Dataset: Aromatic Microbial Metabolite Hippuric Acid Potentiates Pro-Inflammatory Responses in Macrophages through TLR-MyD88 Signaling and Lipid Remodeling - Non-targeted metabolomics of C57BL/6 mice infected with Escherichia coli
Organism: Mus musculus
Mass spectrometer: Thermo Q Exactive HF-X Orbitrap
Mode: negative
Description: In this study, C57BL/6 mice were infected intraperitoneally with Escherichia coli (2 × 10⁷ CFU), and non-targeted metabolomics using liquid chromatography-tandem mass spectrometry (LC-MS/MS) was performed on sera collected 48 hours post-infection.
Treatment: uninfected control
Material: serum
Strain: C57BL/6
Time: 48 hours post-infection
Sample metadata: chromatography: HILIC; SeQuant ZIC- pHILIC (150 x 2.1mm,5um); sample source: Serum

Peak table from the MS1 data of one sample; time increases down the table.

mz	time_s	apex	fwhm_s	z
226.1813	98	4.6e5	16	-
299.1865	98	3.1e5	8	-
91.0220	100	3.9e6	4	-
152.9957	100	1.5e6	4	-
187.0023	100	5.3e5	9	-
153.0920	100	3.6e5	17	-
609.3605	100	3.3e5	6	-
473.3640	100	2.9e5	13	-
153.0192	101	1.7e6	17	-
285.2071	101	1.4e6	17	1
182.0458	101	1.3e6	16	-
186.1135	101	9.1e5	17	-
479.2974	101	9.0e5	16	-
502.2944	101	8.0e5	19	-
536.2789	101	7.9e5	20	-
142.6015	101	5.4e5	15	-
203.0020	101	4.8e5	26	-
509.2635	101	3.9e5	17	-
79.9573	101	3.7e5	9	-
249.1498	101	3.2e5	18	-
763.5612	101	3.1e5	10	-
317.1606	101	3.0e5	10	-
190.0062	101	2.5e5	8	-
78.9590	102	3.2e6	6	-
185.0819	102	1.2e6	18	-
296.0994	102	5.4e5	9	-
295.1914	102	4.5e5	19	-
215.0926	102	4.3e5	27	-
436.2832	102	3.7e5	16	-
257.1395	102	3.0e5	7	-
566.3258	103	2.9e6	21	-
498.2629	103	1.0e6	20	-
155.0713	103	1.0e6	19	-
87.0087	103	5.5e5	26	-
503.3007	103	5.2e5	19	-
113.0607	103	4.9e5	23	-
564.3100	103	4.3e5	9	-
514.2846	104	3.5e6	17	1
507.2519	104	2.0e6	22	-
99.0450	104	8.2e5	18	-
537.2822	104	3.8e5	7	-
311.1864	104	3.6e5	15	-
173.9906	104	2.8e5	7	-
109.3181	104	2.5e5	12	-
165.0192	104	2.5e5	15	-
478.2941	105	3.6e6	19	-
496.2811	105	1.9e6	19	1
171.1026	105	8.2e5	21	-
486.2753	105	7.2e5	20	-
610.3730	105	6.3e5	16	-
331.1915	105	5.7e5	16	-
169.0869	105	5.6e5	38	-
147.0920	105	5.1e5	19	-
199.1339	105	4.6e5	18	-
146.0907	105	4.5e5	19	-
445.2727	105	4.3e5	21	-
598.3731	105	4.0e5	18	-
588.3314	105	4.0e5	11	-
146.0925	105	3.3e5	17	-
109.3190	105	2.7e5	11	-
296.2356	105	2.7e5	8	-
452.2786	106	4.6e6	18	1
542.3257	106	4.1e6	20	1
91.0220	106	3.9e6	8	-
480.3098	106	2.8e6	23	1
484.2601	106	2.3e6	19	1
283.1913	106	1.4e6	13	-
567.3292	106	1.2e6	13	-
544.3419	106	8.4e5	20	-
447.2882	106	7.0e5	18	-
608.3584	106	7.0e5	21	-
630.3431	106	6.3e5	17	-
566.3466	106	6.0e5	21	-
67.1488	106	5.4e5	17	-
598.3159	106	5.0e5	12	-
493.2532	106	4.9e5	18	-
506.3253	106	4.3e5	21	-
229.1445	106	4.0e5	21	-
67.1494	106	3.8e5	17	-
199.0976	106	3.7e5	27	-
69.8156	106	3.3e5	17	-
227.1291	106	3.2e5	10	-
70.8175	106	3.0e5	12	-
489.2262	106	2.7e5	15	-
69.8161	106	2.7e5	15	-
474.2626	106	2.7e5	11	-
152.9919	106	2.6e5	13	-
65.0420	106	2.6e5	7	-
259.1187	106	2.5e5	11	-
479.2784	106	2.3e5	16	-
520.3412	107	4.5e6	20	1
483.2519	107	4.3e6	19	-
492.3099	107	4.0e6	20	1
490.2942	107	2.5e6	20	1
141.0920	107	2.3e6	15	-
345.2072	107	2.0e6	18	1
508.2599	107	1.4e6	19	-
512.2786	107	1.3e6	20	1
494.2655	107	1.3e6	20	1
455.2207	107	1.1e6	19	-
568.3624	107	8.4e5	20	1
135.0920	107	7.7e5	11	-
574.3157	107	6.4e5	19	-
473.3274	107	4.3e5	20	-
241.1082	107	3.8e5	29	-
233.1834	107	3.4e5	6	-
115.0763	108	4.0e6	72	1
180.0193	108	3.8e6	10	-
423.2520	108	1.4e6	19	1
151.0164	108	8.0e5	16	-
391.2493	108	6.8e5	19	-
163.0400	108	6.4e5	17	-
305.1428	108	5.3e5	18	-
443.2571	108	5.2e5	15	-
196.0251	108	4.5e5	37	-
173.1012	108	4.2e5	16	-
309.1110	108	3.2e5	13	-
155.0269	108	2.9e5	12	-
151.0831	108	2.7e5	12	-
297.2797	108	2.6e5	9	-
139.3353	108	2.6e5	17	-
188.9863	110	3.6e6	12	-
602.3108	110	2.4e6	18	1
564.3310	110	1.1e6	16	-
431.2199	110	7.4e5	12	-
181.0272	110	6.7e5	13	-
271.1917	110	6.5e5	15	-
568.3266	110	5.9e5	18	-
267.1239	110	4.7e5	17	-
203.0925	110	4.5e5	10	-
516.2496	110	3.9e5	17	-
152.0677	110	3.5e5	12	-
145.5869	110	3.3e5	17	-
438.2616	110	3.0e5	12	-
242.0493	110	3.0e5	8	-
210.1625	110	2.9e5	4	-
377.2698	111	4.6e6	13	1
149.0607	111	2.5e6	8	1
492.2499	111	1.5e6	18	-
504.3102	111	7.8e5	16	-
137.0008	111	7.8e5	15	-
508.3410	111	6.5e5	20	-
449.2674	111	6.1e5	18	-
265.1445	111	3.5e5	12	-
145.5885	111	3.0e5	16	-
478.2848	111	2.7e5	17	-
570.3420	112	1.9e6	19	1
540.3310	112	1.6e6	15	1
139.0828	112	1.2e6	15	-
139.0846	112	1.1e6	15	-
202.1085	112	9.1e5	7	-
365.2333	112	8.4e5	15	-
540.3101	112	8.1e5	19	1
145.0829	112	7.4e5	16	-
102.3112	112	7.4e5	13	-
377.1972	112	7.2e5	16	1
145.0847	112	6.3e5	17	-
170.0822	112	6.3e5	15	-
255.2425	112	5.6e5	6	-
164.0353	112	5.0e5	9	-
904.5700	112	4.8e5	9	-
108.8152	112	4.7e5	18	-
108.3114	112	4.6e5	19	-
928.5702	112	4.6e5	11	-
108.3102	112	4.5e5	18	-
303.1273	112	3.8e5	9	-
456.2240	112	3.8e5	8	-
554.3469	112	3.8e5	12	-
349.1422	112	3.8e5	15	-
440.2180	112	3.5e5	18	-
450.2629	112	3.4e5	9	-
139.3338	112	3.4e5	16	-
462.2630	112	2.7e5	8	-
152.9957	113	4.0e6	13	-
131.0712	113	2.7e6	12	-
419.2572	113	2.4e6	15	1
125.0008	113	1.6e6	15	-
550.3159	113	1.3e6	16	1
236.0929	113	7.0e5	8	-
309.1706	113	6.8e5	7	-
538.3158	113	6.1e5	13	-
108.8141	113	5.1e5	18	-
363.2310	113	5.1e5	10	-
421.2728	113	5.0e5	12	-
265.1810	113	4.9e5	10	-
516.3097	113	4.6e5	12	-
541.3258	113	4.4e5	11	-
491.2419	113	4.0e5	18	-
497.2313	113	3.6e5	6	-
123.5839	113	2.9e5	10	-
123.5828	113	2.9e5	13	-
332.1272	113	2.8e5	6	-
145.3339	113	2.7e5	10	-
253.2217	113	2.6e5	9	-
68.9957	113	2.5e5	11	-
172.0979	114	4.1e6	18	-
183.0666	114	2.9e6	11	-
407.2208	114	2.8e6	11	1
204.0666	114	1.7e6	7	-
222.0264	114	1.4e6	7	-
134.0842	114	1.3e6	9	-
96.9697	114	9.2e5	37	-
421.2364	114	8.0e5	12	-
395.2205	114	7.6e5	12	-
179.0115	114	7.3e5	19	-
253.0178	114	5.8e5	10	-
163.0165	114	4.8e5	11	-
347.2229	114	3.7e5	8	-
181.0227	114	2.9e5	8	-
473.2312	114	2.7e5	6	-
130.0872	114	2.7e5	4	-
309.2073	114	2.7e5	9	-
554.3106	115	3.5e6	11	1
135.0451	115	1.6e6	7	-
165.0556	115	1.6e6	7	-
542.3108	115	1.1e6	11	-
578.3108	115	1.1e6	15	1
528.2948	115	9.6e5	8	-
415.1977	115	9.6e5	8	-
451.2470	115	8.2e5	13	-
220.1788	115	8.1e5	59	-
269.1759	115	8.1e5	10	-
542.3467	115	7.9e5	10	-
102.3101	115	7.6e5	15	-
250.1940	115	5.1e5	4	-
158.1267	115	4.9e5	32	-
139.0764	115	4.5e5	15	-
562.3151	115	3.3e5	12	-
528.3086	115	2.3e5	10	-
237.1245	116	3.9e6	37	1
128.0842	116	3.2e6	4	-
477.7392	116	9.1e5	6	-
190.1449	116	6.8e5	4	-
381.2049	116	6.5e5	9	-
453.2625	116	4.9e5	6	-
466.2941	116	3.8e5	9	-
144.0454	116	3.4e5	4	-
377.1607	116	2.6e5	7	-
101.0607	117	4.3e6	34	-
257.1760	117	2.6e6	6	-
425.2314	117	1.3e6	4	-
127.0764	117	1.1e6	4	-
133.0763	117	8.5e5	6	-
159.0662	117	7.4e5	3	-
97.0657	117	6.7e5	3	-
267.1603	117	6.2e5	6	-
285.1709	117	5.1e5	3	-
101.8212	117	4.6e5	4	-
201.0769	117	3.7e5	12	-
217.1081	117	3.5e5	15	-
245.1031	117	3.1e5	12	-
251.1290	119	4.1e6	4	-
140.0814	119	3.6e6	4	-
85.0295	119	3.5e6	4	-
73.0294	119	2.6e6	9	-
144.0665	119	2.1e6	3	-
179.0543	119	1.8e6	3	-
156.0666	119	1.6e6	7	-
93.0013	119	1.0e6	49	-
255.1603	119	8.1e5	7	-
295.1188	119	7.1e5	3	-
188.0717	119	5.9e5	3	-
74.0247	119	5.4e5	7	-
201.1132	119	5.4e5	16	-
157.0506	119	4.4e5	7	-
75.0087	120	4.1e6	3	-
188.0928	120	1.1e6	10	-
310.1299	120	2.8e5	4	-
147.0298	120	2.8e5	10	-
169.0982	121	2.6e6	10	-
174.9566	121	7.5e5	7	-
244.1191	121	4.2e5	8	-
123.9020	121	3.1e5	12	-
102.0560	122	7.4e5	23	-
170.9969	122	4.5e5	9	-
168.0501	122	4.1e5	17	-
154.0370	122	3.4e5	20	-
128.0352	123	4.8e5	35	-
167.0576	124	4.8e5	12	-
137.9865	127	2.6e5	10	-
152.0352	129	6.0e5	105	-
100.9856	131	2.4e5	15	-
84.0090	132	2.1e6	88	-
152.9957	132	7.3e5	10	-
78.9590	133	1.2e6	4	-
184.0711	134	3.6e6	11	-
75.0034	134	1.6e6	6	-
75.0203	134	5.2e5	8	-
75.0179	134	3.2e5	11	-
74.9963	135	4.0e5	8	-
75.1981	135	3.9e5	9	-
75.0118	136	1.4e6	15	-
74.8199	136	4.0e5	29	-
75.0210	136	3.8e5	7	-
184.0710	138	4.4e6	7	-
78.9590	140	1.5e6	15	-
152.9958	140	8.3e5	8	-
75.0038	142	1.3e6	4	-
279.2295	143	6.3e5	8	-
195.1390	143	3.3e5	25	-
845.5757	143	2.3e5	21	-
299.2592	145	2.7e5	25	-
112.9855	147	3.5e6	19	-
75.0070	147	1.3e6	6	-
108.9961	147	3.8e5	41	-
310.2832	147	2.9e5	9	-
75.0162	147	2.8e5	36	-
281.2406	148	7.9e5	39	-
75.0183	148	3.8e5	25	-
302.2207	148	3.7e5	28	-
278.7269	148	3.0e5	23	-
75.0078	149	2.8e6	25	-
75.0037	149	1.1e6	7	-
190.0542	149	7.4e5	9	-
278.2252	149	4.7e5	26	-
255.2251	149	3.9e5	27	-
330.2520	149	3.4e5	32	-
279.7348	149	2.8e5	26	-
329.2398	149	2.7e5	31	-
117.0920	149	2.7e5	43	-
288.2382	149	2.5e5	29	-
126.0607	150	4.4e6	10	-
283.2556	150	1.1e6	35	-
265.2174	150	2.9e5	15	-
117.0556	151	4.4e6	11	-
115.0399	151	2.2e6	40	-
281.2411	151	1.2e6	10	1
225.1860	151	9.8e5	32	-
278.2208	151	7.8e5	32	-
188.0022	151	5.5e5	15	-
224.1782	151	3.3e5	25	-
102.0641	151	3.0e5	26	-
498.2896	151	2.7e5	28	-
112.9854	152	4.7e6	6	-
152.9957	152	1.3e6	12	-
291.1966	152	4.3e5	18	-
306.2520	152	3.4e5	20	-
154.0998	152	2.9e5	25	-
129.0192	152	2.8e5	15	-
270.2521	152	2.4e5	26	-
408.2239	152	2.3e5	15	-
163.0400	152	2.3e5	34	-
75.0122	153	7.2e5	11	-
105.0556	153	3.7e5	28	-
221.1547	153	3.1e5	25	-
103.9989	153	3.0e5	43	-
75.0034	154	1.2e6	6	-
496.3314	154	4.1e5	28	-
74.9968	154	3.2e5	21	-
538.3150	154	2.6e5	18	-
437.2583	155	4.9e5	19	-
295.2642	155	3.1e5	25	-
344.2313	155	3.0e5	26	-
381.2045	155	2.8e5	20	-
98.0246	155	2.6e5	15	-
285.2711	155	2.6e5	25	-
222.1626	155	2.4e5	31	-
115.0763	157	3.9e6	7	-
138.0195	157	3.8e6	57	-
239.1653	157	4.3e5	31	-
439.2735	157	3.1e5	13	-
217.0176	157	2.6e5	28	-
207.1027	157	2.3e5	23	-
178.0509	158	4.3e6	7	-
190.0543	158	2.1e6	11	1
152.9957	158	1.4e6	7	-
228.2049	158	9.5e5	37	-
277.1809	158	7.6e5	25	-
494.2653	158	5.9e5	15	-
508.2595	158	5.4e5	49	-
237.1496	158	5.3e5	35	-
85.9996	158	4.1e5	37	-
283.1915	158	3.7e5	18	-
349.2384	158	3.1e5	35	-
321.2434	158	2.4e5	8	-
121.0294	159	3.5e6	77	-
301.2172	159	1.4e6	32	-
281.2449	159	1.2e6	10	-
269.2486	159	1.0e6	34	-
101.0243	159	9.2e5	17	-
255.2299	159	8.6e5	10	-
279.2294	159	8.5e5	11	-
484.2596	159	7.8e5	31	1
183.0676	159	7.0e5	7	-
149.0607	159	6.1e5	21	-
196.0251	159	5.7e5	37	-
157.0869	159	5.4e5	31	-
363.2178	159	4.8e5	28	-
248.0800	159	4.0e5	26	-
279.2241	159	3.9e5	22	-
115.0036	159	3.8e5	7	-
598.3733	159	3.5e5	47	-
457.3326	159	3.4e5	20	-
237.1861	159	3.3e5	15	-
508.3413	159	3.1e5	10	-
239.2017	159	3.0e5	39	-
115.9206	159	3.0e5	9	-
242.2208	159	2.9e5	19	-
157.0505	159	2.8e5	31	-
313.2385	159	2.7e5	10	-
